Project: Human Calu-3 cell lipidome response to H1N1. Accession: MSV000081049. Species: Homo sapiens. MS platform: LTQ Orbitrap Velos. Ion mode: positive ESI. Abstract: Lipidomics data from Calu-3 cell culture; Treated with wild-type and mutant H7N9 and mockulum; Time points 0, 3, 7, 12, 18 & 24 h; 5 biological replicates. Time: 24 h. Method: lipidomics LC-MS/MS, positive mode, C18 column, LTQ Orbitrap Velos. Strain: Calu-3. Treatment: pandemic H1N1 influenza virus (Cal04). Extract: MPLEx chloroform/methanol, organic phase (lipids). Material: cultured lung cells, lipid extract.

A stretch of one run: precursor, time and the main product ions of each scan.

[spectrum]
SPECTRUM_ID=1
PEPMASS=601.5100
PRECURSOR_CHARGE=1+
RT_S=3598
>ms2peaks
(91.053, 9);
(93.069, 23);
(95.084, 100);
(97.064, 5);
(97.100, 25);
(99.079, 4);
(105.068, 8);
(107.084, 25);
(109.100, 65);
(111.079, 4);
(111.115, 7);
(119.084, 11);
(121.100, 45);
(123.115, 33);
(131.084, 4);
(133.099, 13);
(135.115, 36);
(137.131, 15);
(139.109, 5);
(145.099, 5);
(147.115, 12);
(149.130, 18);
(151.146, 8);
(159.115, 4);
(161.130, 12);
(163.146, 11);
(165.162, 5);
(175.145, 10);
(177.161, 5);
(189.161, 5);
(245.223, 5);
(247.238, 4);
(263.233, 15);
(527.474, 12);
(545.484, 11);
(601.509, 28)

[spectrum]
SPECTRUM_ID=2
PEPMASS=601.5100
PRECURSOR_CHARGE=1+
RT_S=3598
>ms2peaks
(135.105, 8);
(147.097, 7);
(148.977, 6);
(175.109, 11);
(177.132, 7);
(191.066, 7);
(193.170, 6);
(245.195, 17);
(251.225, 12);
(263.236, 52);
(264.281, 9);
(265.263, 52);
(271.238, 8);
(277.262, 8);
(283.280, 7);
(291.234, 8);
(319.258, 62);
(321.312, 7);
(339.351, 28);
(347.228, 6);
(363.323, 7);
(431.337, 7);
(440.812, 8);
(445.411, 11);
(447.530, 10);
(453.705, 6);
(485.701, 8);
(489.487, 11);
(491.579, 8);
(503.513, 12);
(509.512, 41);
(517.697, 8);
(519.575, 8);
(527.589, 66);
(545.553, 100);
(583.728, 31)

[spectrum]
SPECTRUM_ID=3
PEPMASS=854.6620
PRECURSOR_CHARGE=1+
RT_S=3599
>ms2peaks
(292.175, 10);
(489.951, 5);
(491.772, 8);
(514.546, 15);
(515.575, 4);
(516.416, 21);
(552.455, 14);
(556.738, 7);
(558.134, 4);
(570.360, 30);
(572.212, 12);
(575.518, 12);
(580.786, 6);
(601.553, 18);
(668.388, 17);
(671.612, 18);
(714.014, 16);
(729.721, 12);
(732.402, 9);
(766.920, 16);
(795.102, 52);
(795.834, 100);
(796.571, 28);
(818.903, 21);
(825.729, 32);
(835.982, 31);
(837.244, 37)

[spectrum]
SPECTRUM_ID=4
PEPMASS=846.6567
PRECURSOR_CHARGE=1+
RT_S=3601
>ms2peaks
(184.126, 64);
(313.194, 5);
(341.930, 7);
(464.524, 5);
(465.653, 6);
(482.085, 6);
(493.550, 12);
(522.347, 10);
(686.796, 6);
(705.615, 100);
(706.495, 5);
(710.187, 11);
(722.458, 18);
(723.664, 59);
(766.041, 16);
(785.293, 21);
(786.498, 7);
(787.775, 61);
(803.790, 15);
(810.783, 13);
(827.967, 19)

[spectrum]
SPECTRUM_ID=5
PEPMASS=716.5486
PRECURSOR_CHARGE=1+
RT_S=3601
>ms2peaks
(95.084, 5);
(121.100, 5);
(135.115, 6);
(184.071, 18);
(280.296, 8);
(325.269, 37);
(339.285, 100);
(353.300, 15);
(378.272, 15);
(392.287, 6)

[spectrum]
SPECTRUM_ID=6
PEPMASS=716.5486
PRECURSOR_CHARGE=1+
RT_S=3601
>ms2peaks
(325.266, 6);
(339.276, 23);
(353.323, 4);
(364.271, 12);
(378.282, 100);
(392.269, 36);
(698.579, 20)

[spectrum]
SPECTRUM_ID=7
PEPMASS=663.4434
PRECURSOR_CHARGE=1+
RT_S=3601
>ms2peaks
(439.197, 15);
(495.259, 100);
(551.320, 72);
(607.382, 19)

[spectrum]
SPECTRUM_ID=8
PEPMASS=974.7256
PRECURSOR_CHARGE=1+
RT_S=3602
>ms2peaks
(629.746, 5);
(630.805, 12);
(631.789, 10);
(632.689, 12);
(649.770, 6);
(650.814, 9);
(956.773, 100)

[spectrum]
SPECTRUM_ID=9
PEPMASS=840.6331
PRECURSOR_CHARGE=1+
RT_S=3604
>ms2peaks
(184.008, 100);
(184.793, 8);
(522.639, 7);
(550.234, 5);
(558.424, 4);
(576.654, 5);
(655.480, 6);
(717.370, 12);
(719.581, 5);
(781.814, 4)

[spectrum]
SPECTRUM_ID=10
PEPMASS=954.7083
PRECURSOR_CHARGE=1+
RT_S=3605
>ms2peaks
(252.266, 15);
(264.265, 100);
(265.269, 9);
(282.276, 15);
(612.600, 5);
(614.615, 7);
(630.610, 7)

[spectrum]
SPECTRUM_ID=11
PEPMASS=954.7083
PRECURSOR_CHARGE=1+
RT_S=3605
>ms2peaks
(264.248, 45);
(600.686, 7);
(612.693, 100);
(614.676, 16);
(630.652, 96);
(792.698, 11)

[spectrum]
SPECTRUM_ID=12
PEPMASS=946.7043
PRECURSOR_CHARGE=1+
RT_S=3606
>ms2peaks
(546.377, 15);
(604.801, 83);
(779.984, 70);
(784.471, 42);
(801.564, 29);
(822.729, 94);
(840.924, 49);
(928.723, 100)

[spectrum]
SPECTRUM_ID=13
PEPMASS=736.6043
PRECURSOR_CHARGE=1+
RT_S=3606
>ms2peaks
(184.071, 100);
(185.074, 23);
(186.075, 8);
(266.280, 8);
(294.312, 31)

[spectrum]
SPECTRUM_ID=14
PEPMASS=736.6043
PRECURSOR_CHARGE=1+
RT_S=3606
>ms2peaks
(183.956, 25);
(186.004, 5);
(428.299, 5);
(589.682, 9);
(590.673, 86);
(591.481, 5);
(611.541, 25);
(612.587, 100);
(613.732, 6);
(616.682, 4)

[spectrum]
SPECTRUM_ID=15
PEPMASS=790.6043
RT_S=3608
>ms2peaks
(184.012, 100);
(184.973, 31);
(186.029, 11);
(605.520, 44)

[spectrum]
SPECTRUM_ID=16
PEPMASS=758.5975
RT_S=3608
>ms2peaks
(184.031, 100);
(504.506, 7);
(699.572, 10);
(740.224, 6)

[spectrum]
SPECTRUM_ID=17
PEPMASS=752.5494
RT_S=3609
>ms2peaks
(184.033, 8);
(275.178, 6);
(346.260, 10);
(392.293, 7);
(499.421, 5);
(515.541, 7);
(605.801, 10);
(606.669, 5);
(627.639, 100);
(628.759, 89);
(629.789, 9);
(653.428, 5);
(654.589, 8);
(655.702, 7);
(669.283, 9);
(670.260, 9);
(683.743, 7);
(693.528, 10);
(707.545, 9);
(708.575, 66);
(715.773, 6);
(721.235, 5);
(727.205, 5);
(733.584, 5);
(734.400, 5)

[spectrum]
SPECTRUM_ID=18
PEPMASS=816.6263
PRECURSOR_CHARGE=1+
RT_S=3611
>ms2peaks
(184.022, 100);
(184.994, 25);
(186.031, 13);
(757.661, 8)

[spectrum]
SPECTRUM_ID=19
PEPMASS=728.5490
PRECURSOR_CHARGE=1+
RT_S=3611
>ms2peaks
(95.084, 10);
(97.100, 5);
(109.100, 8);
(121.099, 7);
(123.115, 4);
(135.115, 5);
(292.295, 7);
(294.311, 8);
(337.269, 80);
(339.284, 100);
(364.256, 4);
(365.300, 18);
(390.271, 17);
(392.287, 16)

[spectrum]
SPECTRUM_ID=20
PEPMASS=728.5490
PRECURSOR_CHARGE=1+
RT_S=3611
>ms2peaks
(270.186, 49);
(311.810, 29);
(388.111, 39);
(392.398, 17);
(489.410, 83);
(635.983, 100);
(669.417, 44);
(709.546, 65);
(710.708, 46)

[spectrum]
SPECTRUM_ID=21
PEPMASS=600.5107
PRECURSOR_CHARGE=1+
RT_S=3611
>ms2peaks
(95.084, 11);
(109.100, 15);
(127.110, 12);
(183.172, 16);
(252.265, 5);
(383.310, 100);
(411.341, 7);
(439.372, 51)

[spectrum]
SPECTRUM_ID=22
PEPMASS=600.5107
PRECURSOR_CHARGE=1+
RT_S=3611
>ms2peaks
(175.042, 8);
(177.108, 5);
(187.120, 7);
(229.148, 5);
(252.298, 100);
(259.190, 10);
(262.248, 14);
(265.274, 49);
(268.232, 6);
(281.324, 8);
(289.240, 13);
(318.305, 7);
(319.323, 38);
(337.213, 7);
(349.158, 11);
(378.468, 10);
(383.344, 20);
(391.445, 10);
(396.289, 17);
(401.468, 12);
(404.387, 7);
(413.289, 9);
(422.806, 15);
(439.516, 51);
(453.533, 5);
(463.429, 20);
(465.674, 6);
(489.457, 9);
(491.492, 8);
(502.574, 11);
(509.516, 20);
(527.594, 37);
(545.538, 76);
(560.538, 7);
(582.507, 16);
(583.665, 36)

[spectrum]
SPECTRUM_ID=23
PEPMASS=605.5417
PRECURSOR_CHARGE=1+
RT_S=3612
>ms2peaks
(93.069, 5);
(95.084, 47);
(97.100, 26);
(107.084, 5);
(109.100, 34);
(111.115, 15);
(121.100, 22);
(123.115, 17);
(125.131, 3);
(135.115, 20);
(137.131, 7);
(149.130, 10);
(151.146, 5);
(153.125, 3);
(163.146, 4);
(165.162, 4);
(247.239, 10);
(249.255, 3);
(252.265, 3);
(264.265, 25);
(265.250, 22);
(267.265, 8);
(282.276, 5);
(341.301, 3);
(383.310, 3);
(605.542, 100)

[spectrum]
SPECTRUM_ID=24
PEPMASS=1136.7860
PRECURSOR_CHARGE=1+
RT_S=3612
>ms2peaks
(330.761, 9);
(387.989, 6);
(394.769, 5);
(421.687, 8);
(455.986, 10);
(498.479, 21);
(506.155, 15);
(513.211, 5);
(514.255, 21);
(532.172, 9);
(631.043, 11);
(631.840, 14);
(632.929, 30);
(650.673, 39);
(687.236, 17);
(708.280, 10);
(768.723, 7);
(788.896, 14);
(798.515, 12);
(894.143, 10);
(936.109, 5);
(975.078, 27);
(992.765, 10);
(995.574, 12);
(1020.008, 20);
(1038.937, 8);
(1048.652, 10);
(1050.977, 7);
(1060.870, 10);
(1077.438, 16);
(1078.650, 16);
(1098.280, 5);
(1108.796, 8);
(1119.143, 100);
(1119.908, 39);
(1129.138, 35)

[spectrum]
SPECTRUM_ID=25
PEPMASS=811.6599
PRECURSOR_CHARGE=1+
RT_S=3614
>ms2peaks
(184.121, 19);
(627.806, 4);
(628.649, 15);
(631.845, 7);
(648.662, 8);
(649.814, 16);
(687.834, 5);
(752.536, 100);
(753.561, 5);
(793.716, 6)

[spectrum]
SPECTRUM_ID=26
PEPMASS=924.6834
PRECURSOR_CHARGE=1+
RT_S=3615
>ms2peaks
(241.088, 92);
(250.957, 39);
(299.314, 36);
(464.274, 86);
(515.581, 18);
(643.571, 46);
(742.291, 31);
(756.715, 33);
(831.478, 81);
(861.943, 27);
(864.402, 48);
(891.790, 100);
(906.941, 34)

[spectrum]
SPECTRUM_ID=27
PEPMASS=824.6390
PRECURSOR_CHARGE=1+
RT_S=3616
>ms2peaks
(183.990, 100);
(185.059, 11);
(639.628, 6);
(641.552, 7);
(681.561, 6);
(682.747, 6);
(683.602, 53);
(765.542, 25)

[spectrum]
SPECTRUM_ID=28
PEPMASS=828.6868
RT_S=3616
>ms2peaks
(183.994, 21);
(198.143, 9);
(205.186, 9);
(219.248, 26);
(278.097, 18);
(309.206, 52);
(365.111, 23);
(464.484, 29);
(487.252, 17);
(488.201, 25);
(489.030, 23);
(490.331, 69);
(491.308, 15);
(503.600, 16);
(544.276, 45);
(546.305, 13);
(547.451, 26);
(560.311, 25);
(570.358, 12);
(576.711, 18);
(607.798, 6);
(630.617, 42);
(643.535, 20);
(666.590, 21);
(687.834, 24);
(701.583, 22);
(705.534, 29);
(741.617, 22);
(764.036, 31);
(767.289, 34);
(768.956, 100);
(769.741, 34);
(791.438, 20);
(792.135, 61);
(810.829, 45)

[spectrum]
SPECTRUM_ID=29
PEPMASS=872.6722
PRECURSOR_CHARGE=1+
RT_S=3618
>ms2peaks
(184.033, 13);
(190.084, 6);
(273.118, 7);
(405.372, 7);
(464.520, 80);
(465.468, 19);
(466.347, 6);
(484.348, 6);
(490.478, 33);
(491.401, 11);
(492.484, 20);
(494.436, 8);
(563.613, 20);
(575.562, 6);
(627.696, 5);
(638.724, 8);
(651.694, 7);
(686.857, 5);
(687.628, 12);
(689.487, 16);
(708.868, 6);
(730.286, 7);
(731.663, 44);
(748.733, 6);
(749.657, 12);
(750.787, 11);
(775.743, 13);
(785.560, 6);
(812.581, 31);
(813.673, 100);
(814.543, 6);
(820.683, 9);
(828.918, 16);
(829.683, 38);
(854.487, 26);
(855.612, 8)

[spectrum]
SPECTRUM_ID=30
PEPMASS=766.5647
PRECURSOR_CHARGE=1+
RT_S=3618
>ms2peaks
(91.053, 11);
(93.069, 9);
(95.084, 14);
(97.064, 5);
(105.069, 9);
(107.084, 9);
(109.100, 7);
(117.068, 6);
(119.084, 16);
(121.100, 10);
(129.053, 12);
(131.084, 9);
(133.099, 11);
(135.115, 5);
(145.099, 5);
(146.980, 20);
(147.115, 6);
(157.099, 5);
(164.006, 4);
(171.114, 6);
(184.071, 100);
(185.074, 5);
(186.075, 5);
(203.176, 18);
(264.265, 6);
(269.223, 8);
(279.265, 5);
(308.327, 22);
(361.269, 75);
(389.300, 10);
(406.303, 33);
(561.515, 4);
(625.506, 5);
(668.465, 14);
(707.488, 13)

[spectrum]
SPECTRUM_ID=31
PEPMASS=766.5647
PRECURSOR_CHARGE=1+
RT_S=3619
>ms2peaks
(184.079, 25);
(264.250, 19);
(406.286, 15);
(481.290, 5);
(561.560, 5);
(583.680, 7);
(586.647, 57);
(604.919, 14);
(625.598, 5);
(642.774, 5);
(668.605, 17);
(707.604, 100);
(747.743, 6);
(748.695, 5)

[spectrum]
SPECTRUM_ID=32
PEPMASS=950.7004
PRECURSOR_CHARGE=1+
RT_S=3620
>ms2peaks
(267.258, 9);
(311.169, 5);
(349.245, 11);
(489.299, 11);
(492.737, 6);
(623.618, 8);
(660.457, 10);
(668.424, 6);
(670.463, 11);
(672.467, 6);
(696.407, 8);
(710.251, 8);
(768.690, 18);
(788.704, 5);
(792.707, 10);
(827.546, 100);
(828.574, 5);
(832.577, 6);
(855.730, 5);
(863.525, 4);
(890.760, 26);
(891.964, 5);
(894.405, 4);
(913.955, 10);
(918.884, 5);
(931.990, 23);
(932.843, 25);
(933.774, 12)

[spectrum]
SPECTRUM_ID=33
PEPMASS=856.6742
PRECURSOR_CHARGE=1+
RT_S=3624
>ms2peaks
(183.988, 100);
(265.993, 14);
(307.106, 10);
(397.364, 26);
(491.448, 18);
(492.353, 33);
(516.239, 17);
(517.497, 27);
(528.521, 31);
(535.519, 36);
(558.134, 8);
(634.789, 40);
(732.369, 54);
(797.687, 88);
(798.489, 81);
(799.705, 38);
(812.790, 36);
(814.589, 29);
(837.820, 72);
(838.532, 28)

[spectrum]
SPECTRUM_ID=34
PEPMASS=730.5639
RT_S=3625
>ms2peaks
(184.071, 30);
(338.273, 4);
(339.285, 100);
(340.288, 7);
(341.291, 4);
(353.300, 4);
(364.256, 9);
(367.316, 50);
(392.287, 18);
(589.549, 9)

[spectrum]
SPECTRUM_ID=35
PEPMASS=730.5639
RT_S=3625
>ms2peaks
(184.116, 13);
(364.270, 29);
(370.181, 46);
(379.018, 12);
(390.200, 17);
(431.153, 12);
(561.544, 88);
(607.586, 100);
(615.424, 21);
(675.182, 98);
(714.351, 65)

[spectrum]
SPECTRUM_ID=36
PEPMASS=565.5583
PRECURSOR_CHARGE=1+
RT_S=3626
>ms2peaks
(281.292, 28);
(282.275, 99);
(299.302, 48);
(309.322, 29);
(310.306, 100);
(327.332, 46);
(565.558, 4)

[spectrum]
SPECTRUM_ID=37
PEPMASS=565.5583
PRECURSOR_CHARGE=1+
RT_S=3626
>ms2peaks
(281.291, 85);
(282.340, 13);
(299.312, 23);
(309.335, 100);
(310.331, 19);
(327.349, 38);
(547.574, 19)

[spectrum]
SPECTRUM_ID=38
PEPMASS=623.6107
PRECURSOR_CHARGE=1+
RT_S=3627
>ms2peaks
(565.576, 100);
(605.666, 45);
(606.434, 4)

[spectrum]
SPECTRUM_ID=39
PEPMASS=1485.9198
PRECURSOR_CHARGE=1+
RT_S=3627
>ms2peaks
(390.249, 31);
(633.749, 37);
(694.591, 41);
(696.782, 68);
(718.685, 29);
(720.605, 35);
(722.566, 84);
(723.760, 100);
(725.782, 53);
(738.405, 30);
(743.438, 56);
(749.827, 49);
(763.796, 35);
(768.941, 39);
(773.723, 25);
(780.729, 49);
(783.954, 50);
(885.819, 27);
(909.443, 45);
(922.871, 22);
(925.967, 70);
(948.368, 31);
(960.375, 34);
(998.952, 28);
(1098.124, 38);
(1103.049, 27);
(1119.971, 73);
(1204.530, 33);
(1247.053, 41);
(1259.078, 42);
(1272.988, 46);
(1302.659, 47);
(1404.120, 37);
(1450.611, 29);
(1466.832, 39);
(1467.923, 60)

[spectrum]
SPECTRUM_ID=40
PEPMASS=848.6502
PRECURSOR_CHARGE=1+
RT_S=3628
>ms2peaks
(184.004, 100);
(665.518, 7);
(707.756, 11);
(766.280, 4);
(789.696, 12)
